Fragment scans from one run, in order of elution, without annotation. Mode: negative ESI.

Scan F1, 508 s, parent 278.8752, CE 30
[260.8617] 999
[260.9194] 303
[190.9192] 103
[78.9594] 99
[146.9262] 94
[260.9460] 83
[172.9722] 63
[178.9251] 61
[61.9897] 59
[216.9591] 47
[242.9447] 33
[216.9112] 32
[172.9925] 28
[160.9558] 27
[158.9220] 27
[146.9362] 24
[198.9008] 23
[196.8873] 23
[190.9350] 20

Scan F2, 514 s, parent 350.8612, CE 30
[116.9298] 999
[236.8740] 618
[254.8853] 474
[332.8384] 420
[248.9710] 409
[314.8812] 297
[290.8740] 285
[255.2314] 267
[59.0174] 267
[255.0857] 214
[78.9597] 182
[314.8899] 178
[266.8860] 164
[194.9017] 140
[288.9053] 114
[99.9239] 33

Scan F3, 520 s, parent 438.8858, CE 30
[265.1479] 999
[340.8299] 23

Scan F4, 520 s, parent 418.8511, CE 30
[340.8304] 999
[358.8448] 299
[260.8639] 287
[358.8272] 180
[318.8629] 145
[330.8473] 111
[256.9000] 76
[238.8924] 66
[382.9119] 62
[356.8847] 60
[340.9122] 58
[338.8451] 58
[330.8719] 57
[318.9233] 56
[59.0130] 55
[158.9223] 50
[364.8888] 45
[358.9223] 45
[337.9068] 44
[336.9401] 44
[336.9659] 44
[318.8920] 42
[356.8550] 35
[400.8508] 32
[339.7447] 29
[258.9012] 25

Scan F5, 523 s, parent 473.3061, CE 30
[473.3096] 999
[145.0997] 424
[228.2312] 416
[443.2803] 322
[225.7491] 322
[223.1469] 274
[455.2940] 261
[224.7897] 230
[221.9709] 228
[207.0294] 220
[226.1336] 184
[221.2679] 182
[226.9471] 138
[224.1821] 138
[222.1743] 137
[223.9815] 92
[144.1162] 73
[229.0619] 46

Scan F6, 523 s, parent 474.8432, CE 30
[412.8188] 999
[456.8231] 639
[394.8328] 595
[396.7919] 341
[456.8418] 274
[438.8875] 269
[412.8646] 261
[59.0141] 99

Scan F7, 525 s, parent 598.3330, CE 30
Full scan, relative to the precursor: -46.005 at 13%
[598.3337] 999
[568.3330] 168
[561.8033] 51
[527.3184] 49
[526.3198] 49
[523.2980] 49
[500.7510] 48
[580.3255] 39
[568.3036] 35
[568.2926] 25
[141.0173] 19
[207.0972] 15
[59.0158] 12

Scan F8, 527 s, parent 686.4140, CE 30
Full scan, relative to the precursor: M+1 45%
[686.4236] 999
[642.4027] 87
[642.3772] 34
[624.2856] 13
[684.2276] 7

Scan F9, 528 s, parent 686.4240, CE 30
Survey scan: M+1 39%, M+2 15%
[686.4232] 999
[642.3953] 106
[581.2106] 7

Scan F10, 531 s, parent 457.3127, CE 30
[457.3074] 999
[265.1487] 604
[145.1018] 576
[274.8769] 236
[420.8830] 234
[223.1410] 213
[421.8632] 176
[420.8665] 176
[413.3491] 174
[374.8522] 166
[59.0149] 151
[420.9774] 117

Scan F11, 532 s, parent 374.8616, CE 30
[217.0014] 999
[276.8485] 903
[200.9880] 673
[59.0122] 573
[356.8787] 513
[173.0078] 401
[356.8510] 384
[338.8664] 375
[296.8841] 350
[260.9199] 329
[260.8689] 219
[338.9698] 125
[278.8696] 113
[78.9604] 60

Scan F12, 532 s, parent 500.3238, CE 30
[145.0983] 999
[482.8304] 781
[438.8369] 744
[59.0154] 91

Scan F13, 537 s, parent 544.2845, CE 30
[544.2827] 999
[500.3180] 172
[514.2784] 172
[526.2744] 109
[514.2565] 98
[265.1450] 92
[484.2226] 79
[525.9294] 20
[266.1445] 19

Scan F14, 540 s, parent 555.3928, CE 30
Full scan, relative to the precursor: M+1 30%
[513.3741] 999
[173.1053] 861
[538.3828] 413
[172.1436] 280
[465.2750] 154
[131.0821] 122
[59.0148] 82
[495.3572] 79
[78.9588] 63
[265.1425] 58

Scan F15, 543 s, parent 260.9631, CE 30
[216.9110] 999
[201.0069] 861
[157.0215] 770
[78.9575] 703
[96.9678] 640
[242.9140] 529
[59.0144] 526
[198.9291] 478
[116.9489] 428
[119.0009] 401
[182.9852] 382
[178.9567] 378
[134.9677] 328
[180.9497] 304
[178.9905] 302
[172.9657] 223
[158.9963] 196
[116.9721] 183
[176.9368] 150
[158.9273] 143
[100.9701] 57

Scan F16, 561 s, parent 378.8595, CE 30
[158.9246] 999
[59.0152] 943
[238.8961] 914
[360.9386] 913
[260.9134] 881
[316.9044] 647
[340.8258] 623
[272.8729] 601
[298.8712] 561
[298.9498] 449
[260.8730] 420
[360.8699] 395
[316.8375] 278
[316.9456] 278
[258.9570] 230
[360.8486] 197
[290.8888] 177
[126.9064] 176
[282.8530] 175
[280.8787] 174
[118.9292] 170
[342.8706] 132
[153.0912] 129
[78.9605] 127
[342.8520] 96
[342.9897] 96
[324.8590] 94
[272.8907] 86

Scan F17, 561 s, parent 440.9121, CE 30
[265.1471] 999
[267.1454] 455
[266.1510] 100
[378.8528] 47
[422.8714] 34
[358.8798] 33
[422.9115] 31
[422.8372] 23
[337.8759] 20

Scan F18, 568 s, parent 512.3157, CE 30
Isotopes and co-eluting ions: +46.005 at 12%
[512.3152] 999
[241.1674] 209
[145.0968] 166
[476.8058] 124
[424.8182] 94
[59.0133] 63
[494.8609] 51
[397.8537] 23

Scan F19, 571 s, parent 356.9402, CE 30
[59.0151] 999
[250.9029] 713
[338.8587] 589
[294.8962] 567
[294.8511] 550
[230.9505] 532
[320.8997] 493
[250.8899] 444
[61.9879] 347
[296.9326] 345
[312.8571] 283
[274.8686] 265
[256.8793] 257
[230.8942] 243
[257.9229] 241
[320.8817] 215
[232.8847] 206
[257.9387] 193
[254.8580] 192
[256.9828] 176
[276.8521] 133
[276.8941] 133
[78.9595] 84
[96.9699] 79
[278.8438] 67

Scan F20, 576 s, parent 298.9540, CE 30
[172.9606] 999
[238.8846] 732
[254.9208] 726
[260.8617] 670
[158.9210] 634
[78.9606] 437
[59.0137] 426
[254.8770] 422
[216.9990] 292
[280.8945] 246
[223.0255] 236
[245.8690] 230
[216.9027] 227
[280.9044] 203
[262.8627] 190
[214.9175] 188
[223.0374] 164
[210.9203] 160
[236.9044] 153
[156.9810] 106
[236.8891] 90
[226.9543] 88
[214.8892] 86
[198.9453] 83
[216.9423] 59
[173.0189] 53
[220.8889] 44
[154.9499] 37

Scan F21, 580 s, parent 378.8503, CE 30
[272.8809] 999
[59.0139] 539
[262.8607] 464
[360.8510] 455
[360.9781] 435
[300.8528] 348
[238.9030] 304
[342.8762] 265
[360.9350] 258
[316.8677] 255
[278.9203] 239
[260.8760] 185
[300.9021] 149
[340.8187] 106
[278.9274] 96
[260.9077] 92
[60.9922] 89
[220.9278] 85
[217.0011] 84
[116.9274] 62
[342.8606] 53
[342.9840] 53
[340.8537] 53
[318.9118] 51
[307.8501] 50
[300.8729] 50
[258.9248] 46

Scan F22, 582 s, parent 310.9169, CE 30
[274.8823] 999
[232.9245] 104
[214.9144] 22

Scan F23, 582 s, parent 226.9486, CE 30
[59.0141] 999
[182.9987] 772
[208.9314] 550
[148.9723] 349
[166.9858] 328
[78.9618] 282
[153.0060] 157

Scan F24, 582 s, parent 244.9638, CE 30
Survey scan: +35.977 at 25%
[148.9737] 999
[166.9813] 934
[226.9463] 431
[208.9404] 394
[116.9503] 266
[138.9304] 257
[208.9236] 237
[59.0138] 220
[226.9642] 123

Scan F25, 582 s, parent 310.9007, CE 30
[274.8817] 999
[232.9243] 92
[292.8944] 20

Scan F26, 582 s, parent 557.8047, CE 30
[521.7150] 999

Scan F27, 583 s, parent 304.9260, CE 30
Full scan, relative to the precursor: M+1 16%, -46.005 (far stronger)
[286.9203] 999
[226.9497] 279
[182.9209] 87
[222.9159] 48
[286.9404] 41

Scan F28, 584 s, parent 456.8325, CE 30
[420.8378] 999
[376.8630] 640
[265.1466] 336
[394.8866] 328
[378.8414] 241
[374.8416] 239
[420.7993] 169
[420.8626] 169
[360.8469] 78

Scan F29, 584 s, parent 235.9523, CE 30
[61.9889] 999

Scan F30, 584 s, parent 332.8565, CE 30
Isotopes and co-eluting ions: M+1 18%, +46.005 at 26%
[258.9233] 999
[296.8884] 659
[296.8412] 494
[116.9280] 465
[254.8966] 458
[296.8666] 329
[80.9166] 258
[59.0144] 73

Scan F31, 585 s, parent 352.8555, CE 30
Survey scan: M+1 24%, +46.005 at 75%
[298.8661] 999
[334.8518] 881
[236.8981] 593
[236.8722] 593
[254.8719] 461
[256.8742] 154
[59.0112] 74

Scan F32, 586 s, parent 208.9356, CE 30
[154.9462] 999
[136.9344] 733
[158.8957] 129
[87.0132] 72
[59.0177] 59

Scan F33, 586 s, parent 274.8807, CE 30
[178.9798] 999
[238.8644] 607
[274.8807] 521
[118.9291] 514
[59.0131] 483
[256.8966] 378
[196.9978] 331
[178.9110] 315
[78.9587] 140
[116.9343] 85
[42.9996] 52

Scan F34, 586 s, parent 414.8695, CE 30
[396.8682] 999
[378.8424] 369
[352.8629] 229
[396.8871] 216
[352.8448] 153
[59.0144] 115
[135.0486] 63
[378.9063] 53
[43.0001] 36

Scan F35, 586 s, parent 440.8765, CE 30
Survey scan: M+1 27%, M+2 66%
[265.1435] 999
[267.1436] 464
[358.8638] 258
[422.8659] 234
[340.8889] 210
[386.8404] 179
[43.0001] 60
[422.8414] 47
[404.8178] 46
[378.8681] 44
[266.1508] 37

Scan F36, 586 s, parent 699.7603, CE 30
[145.0958] 999

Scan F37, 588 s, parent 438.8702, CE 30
[265.1478] 999

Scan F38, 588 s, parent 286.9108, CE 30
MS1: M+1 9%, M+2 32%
[232.9251] 999
[214.9160] 423
[196.9083] 39
[112.9540] 28
[95.9530] 23

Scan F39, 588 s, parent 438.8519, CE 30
[265.1476] 999

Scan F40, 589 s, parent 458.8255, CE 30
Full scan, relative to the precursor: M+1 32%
[422.8600] 999
[396.8746] 347
[440.8478] 301
[440.8200] 248
[378.8328] 194
[358.8638] 189
[422.7866] 154
[422.8915] 141
[422.8350] 128
[380.8348] 122
[342.9233] 92
[340.9227] 92
[43.0003] 86
[422.8196] 77
[358.8826] 71
[340.8722] 69
[396.8378] 50
[378.8533] 49
[42.0036] 40
[340.8864] 23

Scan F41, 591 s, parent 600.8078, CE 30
[582.7915] 999
[522.8107] 580
[564.7693] 569
[564.8019] 494
[555.7911] 361
[504.8174] 348
[582.7278] 272
[546.8312] 264
[522.8405] 238
[546.7487] 231
[556.2928] 199
[546.7963] 189
[564.8261] 184
[482.8232] 155
[582.8325] 136
[582.7448] 136
[520.8039] 133
[462.8707] 121
[265.1431] 115
[564.8546] 100
[556.3068] 100
[540.7924] 66
[534.7882] 65
[564.9723] 33
[555.8154] 33
[502.8867] 32
[482.9050] 31
[278.0363] 23

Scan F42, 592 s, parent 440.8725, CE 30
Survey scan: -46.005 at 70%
[265.1493] 999
[422.8676] 909
[267.1429] 726
[404.8383] 163
[340.8700] 154
[404.8949] 106
[266.1551] 88
[374.8403] 85
[360.8760] 67
[320.8946] 56
[378.8801] 55
[378.8466] 46
[422.8128] 44
[342.8708] 43
[242.1570] 33
[42.9999] 30
[404.9396] 28
[358.8755] 27
[334.9221] 26
[274.8787] 24
[386.8360] 21
[386.9271] 21
[378.9716] 21
[42.0063] 21
[374.9712] 20

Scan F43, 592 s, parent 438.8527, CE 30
[265.1476] 999
[402.8404] 26
[420.8460] 21

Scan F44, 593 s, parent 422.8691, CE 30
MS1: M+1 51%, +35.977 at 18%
[386.9258] 999
[404.9089] 413
[249.0455] 130
[386.8287] 81
[404.9498] 41
[386.9763] 40

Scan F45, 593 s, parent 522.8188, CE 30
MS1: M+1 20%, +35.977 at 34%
[486.8998] 999
[442.8957] 760
[424.8572] 662
[468.8752] 605
[478.8179] 440
[422.8435] 413
[486.8516] 306
[486.8186] 266
[438.8487] 252
[43.0003] 242
[504.8229] 131
[61.9868] 126

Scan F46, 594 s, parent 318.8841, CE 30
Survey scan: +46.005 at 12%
[282.9485] 999
[145.0575] 805
[145.1007] 760
[116.9258] 401
[128.0381] 168
[43.0025] 73

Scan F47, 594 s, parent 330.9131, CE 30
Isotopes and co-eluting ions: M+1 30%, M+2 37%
[258.9226] 999
[232.9261] 42
[214.9098] 27
[59.0143] 21

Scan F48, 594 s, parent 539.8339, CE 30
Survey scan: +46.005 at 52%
[503.8110] 999
[521.8120] 960
[503.8534] 500
[521.8375] 395
[485.8376] 327
[503.8351] 278
[495.3028] 275
[521.8649] 170
[503.7901] 166
[485.8108] 164
[477.8112] 162
[43.0014] 130
[478.8380] 108
[466.3165] 80
[478.8119] 54
[447.9142] 52

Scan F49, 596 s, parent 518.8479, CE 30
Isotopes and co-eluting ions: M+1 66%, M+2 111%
[482.8340] 999
[265.1483] 166
[456.8281] 151
[440.8231] 101
[418.8449] 98
[400.8457] 87
[500.8437] 83
[396.8566] 60
[500.8144] 55
[464.8106] 51
[266.1465] 51
[438.8081] 47
[482.7757] 45
[464.8307] 41
[421.8347] 39
[267.1369] 32
[500.7776] 25
[412.8218] 23

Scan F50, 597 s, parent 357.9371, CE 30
[61.9886] 999
[258.9205] 446
[274.8855] 57
[339.8708] 44
[292.8971] 23
[240.9059] 22

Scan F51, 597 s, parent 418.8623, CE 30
[340.8674] 999
[358.8757] 870
[400.8528] 722
[336.8916] 512
[382.8459] 481
[318.8856] 439
[274.8771] 435
[400.8286] 394
[382.9183] 353
[318.9013] 351
[352.8618] 308
[340.8959] 303
[400.8402] 263
[382.8726] 257
[382.9001] 257
[258.9255] 211
[59.0173] 189
[298.8749] 170
[265.1416] 160
[364.9054] 125
[344.1085] 122
[343.6869] 122
[337.8970] 121
[280.9038] 110
[61.9906] 77
[43.0013] 65

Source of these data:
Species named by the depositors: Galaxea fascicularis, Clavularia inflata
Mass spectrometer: ABI Sciex 6600 TripleTOF
Study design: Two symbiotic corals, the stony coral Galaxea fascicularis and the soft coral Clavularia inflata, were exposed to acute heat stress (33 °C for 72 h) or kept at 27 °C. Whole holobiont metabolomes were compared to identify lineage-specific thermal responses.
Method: HILIC, negative mode
Treatment: control (27 °C)
Material: whole coral holobiont
Time: 72 h
Title: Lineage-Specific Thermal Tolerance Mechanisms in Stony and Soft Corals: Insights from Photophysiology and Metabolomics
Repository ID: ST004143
